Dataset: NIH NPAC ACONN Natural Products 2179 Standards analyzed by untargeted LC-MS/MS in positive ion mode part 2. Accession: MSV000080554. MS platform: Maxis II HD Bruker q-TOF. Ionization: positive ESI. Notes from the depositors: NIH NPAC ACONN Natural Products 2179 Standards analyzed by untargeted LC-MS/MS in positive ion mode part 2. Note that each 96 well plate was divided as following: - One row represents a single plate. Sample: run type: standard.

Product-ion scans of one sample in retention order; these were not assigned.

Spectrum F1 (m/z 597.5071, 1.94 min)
207.030 30
261.038 57
273.043 34
339.081 43
363.071 31
393.088 31
441.107 41
459.129 39
528.497 100
529.002 28

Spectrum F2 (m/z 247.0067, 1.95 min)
143.012 41
143.983 33
153.895 26
159.006 100
168.920 34
168.991 34
171.905 36
186.927 46
187.001 61
189.917 14

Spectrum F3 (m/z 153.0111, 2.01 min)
78.998 36
79.019 24
97.008 100
108.990 19
109.011 41
110.021 29
118.016 18
123.009 36
140.981 35
141.015 47

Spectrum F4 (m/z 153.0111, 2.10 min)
74.931 12
78.998 22
97.007 100
104.995 17
109.010 20
110.019 10
118.015 14
123.006 10
140.979 14
141.013 29

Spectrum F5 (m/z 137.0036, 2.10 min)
77.988 23
86.005 24
86.993 81
88.988 5
95.009 65
95.999 100
97.001 6
100.002 4
104.014 28
116.993 5

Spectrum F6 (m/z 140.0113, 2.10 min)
78.996 19
79.019 13
88.991 24
97.008 100
99.003 31
109.012 7
109.965 11
124.965 21
125.974 12
127.961 9

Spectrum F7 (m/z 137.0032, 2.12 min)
77.988 10
86.003 10
86.992 51
87.927 9
87.997 9
95.009 100
96.000 46
104.016 25
116.006 12
116.999 9

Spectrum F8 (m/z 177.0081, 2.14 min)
86.004 28
86.993 10
95.009 100
96.006 29
104.014 49
105.013 17
108.995 8
116.006 21
117.004 17
117.999 10

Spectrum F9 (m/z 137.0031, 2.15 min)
77.987 28
86.000 9
86.993 65
95.010 70
95.999 100
97.005 16
104.014 28
105.003 7
116.006 26
125.011 9

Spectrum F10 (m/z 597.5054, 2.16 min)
170.957 11
451.485 17
498.499 10
507.500 12
519.497 26
519.997 10
528.494 100
528.997 26
545.495 16
565.970 19

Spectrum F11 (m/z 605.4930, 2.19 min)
152.949 64
155.932 16
170.958 100
188.966 15
536.489 17
545.490 77
545.993 26
546.493 13
565.972 10
575.489 15

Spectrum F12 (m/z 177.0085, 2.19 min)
86.004 32
86.998 14
87.997 10
95.009 100
96.002 30
104.014 38
116.006 24
117.004 19
125.010 10
126.009 12

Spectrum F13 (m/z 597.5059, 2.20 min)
154.986 15
453.958 9
498.495 16
507.494 11
519.493 29
519.996 9
528.498 100
528.996 15
537.508 13
565.963 13

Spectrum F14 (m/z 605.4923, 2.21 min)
152.948 53
155.935 19
170.958 100
188.967 23
536.489 13
545.491 64
545.956 14
546.490 21
565.970 12
575.494 11

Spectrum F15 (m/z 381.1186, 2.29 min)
138.060 5
185.042 4
192.067 15
219.066 16
248.092 4
252.026 5
276.085 4
346.161 5
349.096 5
381.118 100

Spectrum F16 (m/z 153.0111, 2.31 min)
78.996 57
97.008 100
104.997 25
108.990 18
109.012 27
110.020 25
118.016 32
123.007 22
140.981 34
141.017 49

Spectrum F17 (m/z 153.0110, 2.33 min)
78.996 58
97.007 100
101.017 14
104.993 21
108.991 29
110.017 14
115.021 16
123.009 28
140.980 33
141.015 41

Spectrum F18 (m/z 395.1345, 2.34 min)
160.994 11
179.006 23
197.013 54
215.023 79
257.017 48
261.045 17
264.063 12
275.028 25
276.037 16
395.132 100

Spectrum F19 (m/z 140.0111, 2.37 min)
78.996 27
88.993 16
97.007 100
99.004 67
106.950 19
110.011 17
117.014 25
119.005 23
124.963 20
125.006 16

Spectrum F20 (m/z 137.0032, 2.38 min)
77.988 29
86.001 32
86.992 90
87.998 6
95.009 100
95.998 76
104.014 74
116.006 25
118.947 6
125.010 12

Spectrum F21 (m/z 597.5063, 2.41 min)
154.987 9
172.995 16
175.988 7
498.489 7
519.491 11
519.991 8
528.496 100
528.998 12
529.504 9
537.504 16

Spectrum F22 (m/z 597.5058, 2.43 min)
136.975 9
154.987 11
395.487 11
451.491 12
498.500 16
507.507 10
519.494 26
528.498 100
529.000 20
537.507 12

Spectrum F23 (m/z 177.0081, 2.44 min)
86.004 41
86.997 15
95.009 100
96.006 23
104.014 51
116.005 28
117.004 24
125.011 13
126.009 13
147.006 16

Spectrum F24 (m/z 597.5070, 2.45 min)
170.958 13
247.933 12
395.483 10
507.500 10
519.494 28
528.499 100
529.004 22
529.501 12
537.503 20
565.964 10

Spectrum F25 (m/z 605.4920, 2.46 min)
123.992 13
137.923 13
152.947 48
155.934 27
170.958 100
489.481 13
545.484 78
545.989 25
565.975 14
575.487 21

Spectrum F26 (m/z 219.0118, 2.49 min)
78.998 7
97.005 11
99.004 15
122.986 8
134.955 7
140.995 24
143.984 47
158.954 9
159.007 100
219.009 7

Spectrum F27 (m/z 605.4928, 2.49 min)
152.946 67
155.935 17
170.958 100
173.945 15
175.990 11
188.968 14
247.933 19
545.490 81
545.993 20
575.495 17

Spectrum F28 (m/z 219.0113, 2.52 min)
99.009 6
134.951 5
140.999 24
143.984 37
152.972 6
158.954 11
158.986 9
159.008 100
161.997 7
219.012 10

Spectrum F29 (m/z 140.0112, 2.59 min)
78.998 10
80.992 7
88.994 10
97.007 100
99.001 52
104.960 7
106.950 9
117.016 13
119.015 8
124.968 12

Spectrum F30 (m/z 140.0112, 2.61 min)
78.996 20
80.991 28
90.978 13
97.006 100
99.006 80
101.990 16
110.008 45
117.012 28
124.993 21
125.974 13

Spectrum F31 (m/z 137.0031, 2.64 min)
77.990 28
78.977 7
86.003 33
86.992 58
95.009 100
95.998 48
97.002 6
104.015 53
116.005 13
125.010 6

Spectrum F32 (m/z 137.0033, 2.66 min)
77.986 11
86.003 42
86.993 66
87.995 14
95.009 100
95.998 64
97.001 5
102.951 7
104.014 45
116.005 8

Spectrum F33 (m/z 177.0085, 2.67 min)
76.998 12
86.004 35
95.009 100
96.004 27
104.014 52
105.013 16
116.007 24
117.005 16
125.010 16
126.010 14

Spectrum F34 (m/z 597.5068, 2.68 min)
152.947 12
154.985 36
321.935 16
442.486 14
451.501 12
507.493 17
519.494 39
528.498 100
528.995 19
537.500 27

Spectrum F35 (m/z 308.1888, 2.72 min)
74.930 51
93.072 48
119.085 34
121.065 69
145.064 27
147.078 43
152.944 59
160.088 38
170.955 100
188.967 66

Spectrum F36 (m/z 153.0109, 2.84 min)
78.998 84
97.008 100
101.013 62
104.995 49
108.990 31
110.018 58
118.018 39
123.010 37
140.980 79
141.017 92

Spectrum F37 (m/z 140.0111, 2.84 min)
78.996 11
80.990 49
88.990 19
90.988 14
97.008 62
99.002 100
110.009 38
119.014 12
124.966 76
126.977 27

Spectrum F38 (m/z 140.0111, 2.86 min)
78.995 15
80.988 13
88.000 17
97.007 100
99.005 71
103.882 10
117.012 25
118.990 11
119.016 17
125.002 35

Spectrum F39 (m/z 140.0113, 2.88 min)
76.963 12
78.995 47
80.991 24
97.007 100
99.001 55
108.989 10
117.012 14
119.015 17
124.961 17
125.007 10

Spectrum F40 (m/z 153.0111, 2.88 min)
78.997 78
97.008 100
100.006 11
104.994 30
108.986 18
110.019 40
122.000 11
127.026 10
140.980 25
141.017 63

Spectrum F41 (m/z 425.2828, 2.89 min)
174.079 42
175.085 11
203.155 5
231.150 100
232.153 14

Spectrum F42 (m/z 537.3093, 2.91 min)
299.151 8
360.171 9
469.264 17
487.273 100
488.277 33
505.284 25
506.284 10
519.300 44
520.305 15
537.312 16

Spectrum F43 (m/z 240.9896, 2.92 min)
84.960 100
102.974 19
120.979 15
134.979 11
147.951 8
152.986 17
180.944 7
180.985 79
183.116 9
199.001 8

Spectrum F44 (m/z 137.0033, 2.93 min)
76.997 7
77.988 30
86.003 28
86.992 100
87.925 6
88.989 6
95.009 81
95.998 76
104.014 41
116.005 19

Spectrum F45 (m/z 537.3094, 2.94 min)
328.229 12
376.201 10
469.258 11
487.272 100
488.281 29
505.286 27
506.290 9
519.302 50
520.299 12
537.312 19

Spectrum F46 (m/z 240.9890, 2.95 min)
71.949 7
84.959 100
102.971 9
120.980 9
134.045 7
152.990 13
159.028 8
162.974 19
180.986 55
198.992 21

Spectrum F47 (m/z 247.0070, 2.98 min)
140.996 20
143.011 42
143.982 39
153.894 18
159.006 100
168.918 21
168.990 27
171.904 28
186.929 47
187.003 77

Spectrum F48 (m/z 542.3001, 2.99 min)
93.067 15
96.046 30
138.091 60
161.132 13
166.087 38
206.119 100
207.133 14
348.227 11
366.247 13
542.303 17

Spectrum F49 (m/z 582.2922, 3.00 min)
181.034 5
246.112 3
406.234 2
423.190 2
424.249 12
443.195 2
522.218 2
522.263 15
523.263 5
582.291 100

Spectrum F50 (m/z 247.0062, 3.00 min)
140.996 29
143.012 55
143.983 39
153.894 30
159.007 100
168.920 18
168.992 34
171.905 39
186.928 66
187.002 74

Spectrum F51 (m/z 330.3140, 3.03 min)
70.065 7
86.059 5
93.069 5
149.057 6
167.002 5
240.234 100
241.233 11
261.820 4
312.307 5
330.314 50

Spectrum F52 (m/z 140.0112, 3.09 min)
78.997 44
97.006 100
99.002 62
110.009 27
116.996 7
117.013 10
120.023 9
123.975 10
125.973 8

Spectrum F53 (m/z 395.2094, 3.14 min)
137.062 24
161.060 36
165.055 45
175.075 44
187.076 25
189.057 28
191.071 41
205.086 100
245.153 38
351.062 30

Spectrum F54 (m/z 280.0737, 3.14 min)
105.044 18
121.064 100
122.068 15
131.052 7
132.046 19
163.064 8
191.071 25
221.017 7
260.014 12
267.057 8

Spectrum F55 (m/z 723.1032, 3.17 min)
373.047 100
374.050 13
375.045 16
548.078 4

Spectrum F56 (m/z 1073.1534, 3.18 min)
373.046 100
374.050 13
375.044 14
379.044 28
380.043 37
381.041 10
545.569 8
546.069 20
546.569 13
547.066 13

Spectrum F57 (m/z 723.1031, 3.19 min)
351.065 5
373.048 100
374.050 12
375.043 13
548.079 5

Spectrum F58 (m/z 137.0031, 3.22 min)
77.986 10
78.996 15
86.004 36
86.994 83
95.009 100
95.997 43
97.001 18
104.014 41
116.006 6
125.010 7

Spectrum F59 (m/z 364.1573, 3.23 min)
246.093 15
261.115 10
274.085 11
289.111 29
290.118 10
304.135 64
318.113 16
332.131 44
334.109 38
364.156 100

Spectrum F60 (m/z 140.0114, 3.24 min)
80.990 47
88.991 31
97.007 90
99.001 85
101.994 55
119.016 100
120.022 30
121.993 32
124.964 56
127.007 40

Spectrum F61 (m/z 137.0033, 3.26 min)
77.986 18
86.003 18
86.993 53
87.996 12
95.009 100
95.998 66
104.014 52
105.006 5
116.007 23
125.014 8

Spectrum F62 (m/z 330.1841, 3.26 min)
83.049 8
140.145 6
163.049 12
175.052 6
177.068 6
189.068 20
202.060 8
230.059 8
231.113 49
330.183 100

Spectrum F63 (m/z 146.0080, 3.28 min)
70.957 32
86.992 54
87.999 23
95.009 100
108.952 21
116.914 24
116.992 23
134.918 39
135.922 18
136.921 44

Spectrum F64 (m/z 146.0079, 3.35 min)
74.939 30
77.990 42
86.975 32
95.009 100
95.998 57
104.014 94
109.970 39
116.911 52
134.920 50
136.921 34

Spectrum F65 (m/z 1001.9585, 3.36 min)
328.167 100
329.171 15
350.150 23
368.161 48
402.135 29
403.137 7
420.147 17
711.285 16
712.283 6
729.295 7

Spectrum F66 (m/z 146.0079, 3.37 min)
72.936 26
91.947 28
95.008 61
95.994 81
98.968 32
108.961 33
116.910 98
122.938 33
134.919 100
136.910 23

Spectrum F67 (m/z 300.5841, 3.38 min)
79.020 100
95.012 60
130.051 58
150.027 62
169.043 49
170.043 59
228.088 61
232.073 58
250.085 69
288.029 57

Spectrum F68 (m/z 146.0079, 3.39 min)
86.995 86
95.010 80
95.995 27
97.002 38
104.013 100
106.983 28
108.960 35
116.908 59
134.922 45
136.919 50

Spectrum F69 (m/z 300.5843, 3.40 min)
84.961 72
146.008 70
160.037 100
164.045 100
169.041 76
170.043 63
237.021 73
241.080 68
253.018 82
255.029 63

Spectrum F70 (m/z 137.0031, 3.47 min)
77.988 27
86.002 13
86.993 90
87.928 5
95.009 100
95.999 51
97.006 15
104.014 41
116.010 5
134.979 5

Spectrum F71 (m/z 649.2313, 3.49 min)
120.044 100
159.094 21
163.086 31
171.091 32
191.082 44
301.071 84
313.072 27
442.131 62
459.156 73
460.166 17

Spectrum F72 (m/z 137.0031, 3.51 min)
77.987 14
86.003 24
86.994 76
87.925 7
88.001 7
95.008 96
95.998 100
104.012 40
105.004 9
116.004 20

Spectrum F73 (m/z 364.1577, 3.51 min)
212.072 6
219.063 6
278.119 10
304.131 6
306.110 10
318.118 6
334.110 50
348.121 11
349.130 15
364.155 100

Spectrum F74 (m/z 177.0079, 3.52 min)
86.002 22
86.996 21
95.009 100
96.007 29
97.004 11
104.014 51
105.012 14
116.005 24
117.003 23
118.000 11

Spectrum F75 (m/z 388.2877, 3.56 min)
91.054 49
119.086 37
121.103 33
132.079 100
133.095 41
143.090 27
190.958 38
213.168 45
250.969 26
258.150 36

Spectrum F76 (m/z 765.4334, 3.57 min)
138.092 21
166.086 12
178.127 8
185.135 6
191.068 12
206.118 83
219.066 18
364.174 8
402.274 6
765.433 100

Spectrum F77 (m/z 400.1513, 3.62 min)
98.974 58
134.979 56
152.990 77
176.989 44
195.001 74
213.011 34
262.123 40
292.125 100
301.130 41
309.136 29

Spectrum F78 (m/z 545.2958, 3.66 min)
79.020 51
95.085 10
123.081 11
135.082 9
145.099 13
421.276 18
449.271 10
467.279 100
468.284 28
469.297 20

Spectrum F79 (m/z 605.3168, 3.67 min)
79.021 40
93.070 12
123.080 10
135.080 8
145.101 12
421.274 15
449.271 24
467.281 100
468.285 31
469.293 18

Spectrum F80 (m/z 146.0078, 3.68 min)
86.004 35
86.994 41
87.990 18
90.946 39
95.007 82
95.998 30
104.014 100
125.009 14
134.920 14
136.914 11

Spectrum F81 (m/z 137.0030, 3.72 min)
76.999 22
77.985 11
86.001 18
86.992 69
95.009 100
95.998 79
102.955 10
104.014 53
116.004 15
125.012 13

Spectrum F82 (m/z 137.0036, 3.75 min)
76.995 6
77.988 24
78.011 6
86.003 34
86.993 100
95.009 80
95.999 69
97.001 7
104.015 49
116.005 12

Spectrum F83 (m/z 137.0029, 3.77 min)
76.998 9
77.982 8
86.004 20
86.992 67
87.995 9
95.009 78
95.998 100
99.005 9
104.015 45
116.006 15

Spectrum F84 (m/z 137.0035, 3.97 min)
76.995 13
77.989 16
86.003 21
86.992 100
95.009 53
96.000 93
97.004 14
104.014 58
116.005 13
125.012 14

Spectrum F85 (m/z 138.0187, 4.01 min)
86.004 40
86.995 69
91.983 56
92.971 33
95.008 100
96.000 94
97.005 71
98.008 56
104.012 50
105.013 37

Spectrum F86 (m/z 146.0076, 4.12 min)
70.954 22
86.004 67
86.994 78
91.934 17
95.009 100
95.999 21
104.013 24
108.958 19
116.004 24
116.996 21

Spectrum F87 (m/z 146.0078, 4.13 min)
73.981 20
76.998 18
86.004 26
86.996 17
90.946 15
95.007 100
104.012 23
116.002 27
118.998 19
134.920 30

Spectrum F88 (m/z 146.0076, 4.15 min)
71.958 19
86.004 26
86.992 100
95.008 86
96.000 26
103.998 19
104.012 44
116.006 19
125.010 19
135.909 19

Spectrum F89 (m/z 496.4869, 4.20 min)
183.179 4
240.233 100
241.236 9
496.486 75

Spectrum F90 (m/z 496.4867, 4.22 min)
240.233 100
241.238 16
496.488 82

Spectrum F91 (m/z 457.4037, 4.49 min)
128.070 13
240.198 9
240.233 100
241.237 15
345.276 8
457.401 48

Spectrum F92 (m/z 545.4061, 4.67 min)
98.106 1
151.150 2
169.954 2
191.177 2
223.178 2
409.201 2
460.556 3
526.113 1
528.472 3
545.405 100

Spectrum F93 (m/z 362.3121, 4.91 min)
79.020 34
139.929 4
153.971 5
284.297 100
285.299 14

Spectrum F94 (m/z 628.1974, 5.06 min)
91.057 34
223.064 62
225.043 90
285.012 54
299.063 100
300.063 22
355.071 100
356.071 21
359.029 30
371.104 65

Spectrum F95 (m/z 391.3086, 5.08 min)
75.021 2
77.005 2
79.022 7
95.019 2
117.072 4
135.086 2
312.324 7
313.336 12
319.201 2
391.307 100

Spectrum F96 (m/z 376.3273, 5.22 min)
79.021 99
81.014 7
104.044 8
107.086 5
133.974 6
140.983 6
208.947 7
213.964 8
298.311 100
299.312 19

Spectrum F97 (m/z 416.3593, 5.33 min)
79.021 100
97.065 7
97.104 8
135.116 10
212.057 6
321.322 10
338.280 6
338.308 10
338.341 48
412.008 6

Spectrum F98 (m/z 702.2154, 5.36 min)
91.057 31
167.057 30
223.065 46
225.044 81
285.011 47
299.062 100
355.071 88
359.031 44
371.104 57
429.091 32

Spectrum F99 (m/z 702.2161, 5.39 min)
73.047 26
91.056 33
223.063 38
225.042 63
285.007 40
299.063 100
355.072 57
359.026 34
371.104 45
429.085 25

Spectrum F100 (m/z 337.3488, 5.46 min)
85.058 16
86.059 49
95.084 53
97.073 20
109.104 17
111.117 15
121.102 16
122.948 15
226.160 19
337.346 100

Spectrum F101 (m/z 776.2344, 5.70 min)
73.046 31
91.058 30
223.065 37
225.044 72
285.011 72
299.063 100
300.063 35
355.071 71
359.029 45
371.103 46

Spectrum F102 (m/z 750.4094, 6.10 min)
693.353 17
694.359 6
695.349 5
709.383 100
710.388 36
711.379 33

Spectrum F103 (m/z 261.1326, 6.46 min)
79.020 7
123.043 7
124.940 12
152.983 13
154.950 37
160.093 7
170.996 24
184.938 8
194.008 20
261.132 100

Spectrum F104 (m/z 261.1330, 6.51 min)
124.937 10
142.951 6
154.948 7
170.994 13
172.959 9
176.000 9
189.007 9
194.010 11
238.006 7
261.132 100

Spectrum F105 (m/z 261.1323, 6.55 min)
82.065 11
152.951 9
154.948 14
156.963 12
170.998 17
176.002 12
192.961 10
194.012 24
228.895 16
261.131 100

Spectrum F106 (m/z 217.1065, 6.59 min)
79.935 11
80.937 4
112.907 7
128.965 5
137.928 8
187.113 10
217.103 100

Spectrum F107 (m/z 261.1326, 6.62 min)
79.020 8
123.049 5
124.934 12
125.937 6
170.998 25
176.000 6
187.940 7
189.092 6
194.012 9
261.134 100

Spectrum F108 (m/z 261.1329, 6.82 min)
94.946 5
122.927 6
124.943 5
133.063 5
156.962 5
159.092 6
170.992 10
189.010 6
194.010 12
261.133 100

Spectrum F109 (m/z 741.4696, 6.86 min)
327.079 17
383.144 34
439.205 53
495.270 93
496.272 20
551.332 51
607.396 66
608.400 19
663.458 100
664.463 41

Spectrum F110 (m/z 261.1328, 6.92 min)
93.072 8
128.062 8
154.947 7
156.959 11
170.995 11
175.995 10
184.940 7
190.987 8
194.011 11
261.130 100

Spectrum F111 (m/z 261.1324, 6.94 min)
122.059 6
133.062 6
149.060 6
154.949 19
156.967 10
170.993 16
172.956 6
176.002 6
182.943 6
261.132 100

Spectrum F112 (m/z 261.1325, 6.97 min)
92.948 7
152.986 6
154.947 18
156.966 7
164.108 7
166.959 8
171.002 22
182.944 5
189.009 11
261.131 100

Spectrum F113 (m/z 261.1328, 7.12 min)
116.971 11
133.065 7
147.081 18
152.989 14
154.947 14
162.982 11
180.080 6
190.991 12
194.007 10
261.131 100

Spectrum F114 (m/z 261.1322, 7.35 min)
77.038 5
107.048 5
152.954 6
154.965 14
170.994 10
180.988 6
189.002 5
194.014 6
204.113 6
261.132 100

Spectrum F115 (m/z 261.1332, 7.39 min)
90.981 7
105.037 6
105.073 7
119.057 5
122.941 6
125.947 6
146.073 5
170.997 22
192.145 5
261.131 100

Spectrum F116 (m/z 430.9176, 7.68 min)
90.976 42
140.902 5
158.965 100
184.895 4
226.953 63
295.093 4

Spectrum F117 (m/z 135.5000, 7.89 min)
72.938 37
76.999 22
77.988 16
86.005 29
86.992 20
88.970 18
90.947 54
95.009 100
96.000 27
104.013 41

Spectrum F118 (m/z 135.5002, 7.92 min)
72.937 29
77.988 31
86.004 30
86.992 74
90.947 55
95.008 100
95.999 79
104.015 38
108.957 22
123.993 20
